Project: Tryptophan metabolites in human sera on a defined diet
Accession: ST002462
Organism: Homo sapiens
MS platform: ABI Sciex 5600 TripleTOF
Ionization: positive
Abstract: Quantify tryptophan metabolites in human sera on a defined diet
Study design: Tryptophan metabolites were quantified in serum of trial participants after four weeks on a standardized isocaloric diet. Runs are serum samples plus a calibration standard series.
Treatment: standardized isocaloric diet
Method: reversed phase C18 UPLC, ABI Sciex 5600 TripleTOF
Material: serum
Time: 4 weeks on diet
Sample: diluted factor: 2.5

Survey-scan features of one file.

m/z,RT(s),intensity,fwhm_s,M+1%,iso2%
110.018,39,2.8e3,9,-,-
130.099,42,2.7e3,11,-,-
147.128,42,2.2e3,9,-,-
175.138,44,8.2e3,25,-,-
219.108,44,3.7e3,16,10,3
272.978,44,3.2e3,11,-,-
191.097,44,2.9e3,16,14,7
327.092,44,2.4e3,16,19,-
200.063,44,1.8e3,16,11,-
424.951,44,1.2e3,9,-,-
226.977,53,7.7e4,16,5,1
430.969,53,7.0e4,14,9,4
498.966,53,5.7e4,12,35,-
158.980,53,5.1e4,16,-,-
362.972,53,4.5e4,14,8,3
90.984,53,2.0e4,16,-,-
242.954,53,1.5e4,14,3,7
446.946,53,1.4e4,12,8,11
378.948,53,8.5e3,14,7,11
294.975,53,5.5e3,16,6,-
174.957,53,3.9e3,16,2,7
310.952,53,1.5e3,16,-,-
463.086,53,1.5e3,14,-,-
355.102,53,1.4e3,21,-,-
462.921,53,1.2e3,7,-,-
336.057,53,1.2e3,16,15,-
203.075,58,1.7e5,7,10,2
162.129,58,2.7e4,9,-,-
140.082,58,1.8e4,7,-,-
280.126,58,1.2e4,7,-,-
114.076,58,1.2e4,9,-,-
130.062,58,8.1e3,7,-,-
104.116,58,6.3e3,9,-,-
152.047,58,1.9e3,7,-,-
151.063,58,1.9e3,7,-,-
263.045,58,1.4e3,7,-,-
298.090,58,1.3e3,14,-,-
116.081,60,1.7e4,9,-,-
245.103,60,1.2e4,9,-,-
258.141,60,9.1e3,7,-,-
